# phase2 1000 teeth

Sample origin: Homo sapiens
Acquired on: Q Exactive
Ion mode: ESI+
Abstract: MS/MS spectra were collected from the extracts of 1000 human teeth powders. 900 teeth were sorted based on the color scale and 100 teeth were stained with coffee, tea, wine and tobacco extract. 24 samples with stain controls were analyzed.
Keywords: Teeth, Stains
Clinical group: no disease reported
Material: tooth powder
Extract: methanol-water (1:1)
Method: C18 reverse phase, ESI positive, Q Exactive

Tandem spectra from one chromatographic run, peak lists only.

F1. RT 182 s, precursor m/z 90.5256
```text
<79.0179, 100>
<83.9015, 4>
<88.0231, 48>
```

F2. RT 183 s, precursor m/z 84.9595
```text
<84.9596, 100>
<85.0282, 3>
<85.0396, 14>
<85.0476, 7>
<85.0646, 3>
<85.0760, 10>
<85.0839, 2>
```

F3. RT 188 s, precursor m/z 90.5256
```text
<79.0178, 100>
<88.0231, 36>
```

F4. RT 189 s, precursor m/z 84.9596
```text
<84.9597, 100>
<85.0284, 5>
<85.0396, 10>
<85.0647, 2>
<85.0760, 12>
```

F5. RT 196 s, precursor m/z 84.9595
```text
<81.0623, 1>
<84.9597, 100>
```

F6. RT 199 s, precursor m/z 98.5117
```text
<77.9986, 8>
<87.0039, 100>
<90.9476, 24>
<96.0091, 5>
```

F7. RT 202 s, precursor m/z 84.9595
```text
<84.9596, 100>
<85.0283, 3>
<85.0395, 12>
<85.0477, 5>
<85.0758, 9>
```

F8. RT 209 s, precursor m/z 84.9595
```text
<76.0478, 2>
<84.9596, 100>
```

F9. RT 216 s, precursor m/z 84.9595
```text
<84.9596, 100>
<85.0283, 6>
<85.0394, 15>
<85.0473, 3>
<85.0760, 14>
```

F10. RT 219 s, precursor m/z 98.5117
```text
<81.0697, 12>
<87.0039, 100>
<90.9475, 22>
```

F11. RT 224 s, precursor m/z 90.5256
```text
<79.0179, 100>
<80.0994, 11>
<87.8715, 8>
<88.0231, 61>
```

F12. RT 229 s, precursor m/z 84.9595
```text
<84.9596, 100>
<85.0282, 11>
<85.0396, 40>
<85.0472, 24>
<85.0646, 7>
<85.0760, 40>
```

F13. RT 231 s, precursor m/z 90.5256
```text
<79.0179, 100>
<88.0230, 77>
```

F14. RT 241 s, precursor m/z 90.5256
```text
<79.0179, 100>
<86.8746, 19>
<88.0232, 32>
```

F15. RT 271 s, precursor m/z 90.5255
```text
<79.0180, 100>
<88.0230, 65>
```

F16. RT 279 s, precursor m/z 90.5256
```text
<79.0180, 100>
<88.0039, 22>
<88.0230, 46>
```

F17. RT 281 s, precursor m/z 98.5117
```text
<79.0380, 4>
<81.0699, 6>
<87.0040, 100>
<90.9475, 10>
```

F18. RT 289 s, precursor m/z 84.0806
```text
<75.1676, 4>
<84.0807, 100>
```

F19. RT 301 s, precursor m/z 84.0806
```text
<77.2821, 4>
<84.0807, 100>
```

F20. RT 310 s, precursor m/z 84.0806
```text
<84.0443, 100>
<84.0807, 48>
```

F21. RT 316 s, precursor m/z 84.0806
```text
<84.0443, 100>
<84.0555, 14>
<84.0807, 43>
```

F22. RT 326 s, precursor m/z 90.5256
```text
<79.0175, 100>
```

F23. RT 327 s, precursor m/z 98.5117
```text
<81.0446, 21>
<87.0039, 100>
<90.9474, 17>
```

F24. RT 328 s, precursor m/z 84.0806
```text
<84.0443, 100>
<84.0807, 52>
```

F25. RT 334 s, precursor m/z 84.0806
```text
<77.2716, 4>
<84.0807, 100>
```

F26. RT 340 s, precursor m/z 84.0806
```text
<76.0047, 5>
<84.0807, 100>
```

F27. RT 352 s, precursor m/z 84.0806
```text
<80.0954, 4>
<84.0807, 100>
```

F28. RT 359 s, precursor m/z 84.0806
```text
<84.0443, 100>
<84.0555, 21>
<84.0806, 68>
```

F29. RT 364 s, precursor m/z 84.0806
```text
<84.0443, 100>
<84.0556, 23>
<84.0808, 89>
```

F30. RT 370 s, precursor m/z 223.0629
```text
<81.0696, 9>
<89.0222, 6>
<107.9756, 5>
<110.0068, 5>
<125.8773, 5>
<158.9716, 7>
<163.1481, 7>
<164.9305, 8>
<190.8287, 5>
<223.0630, 100>
```
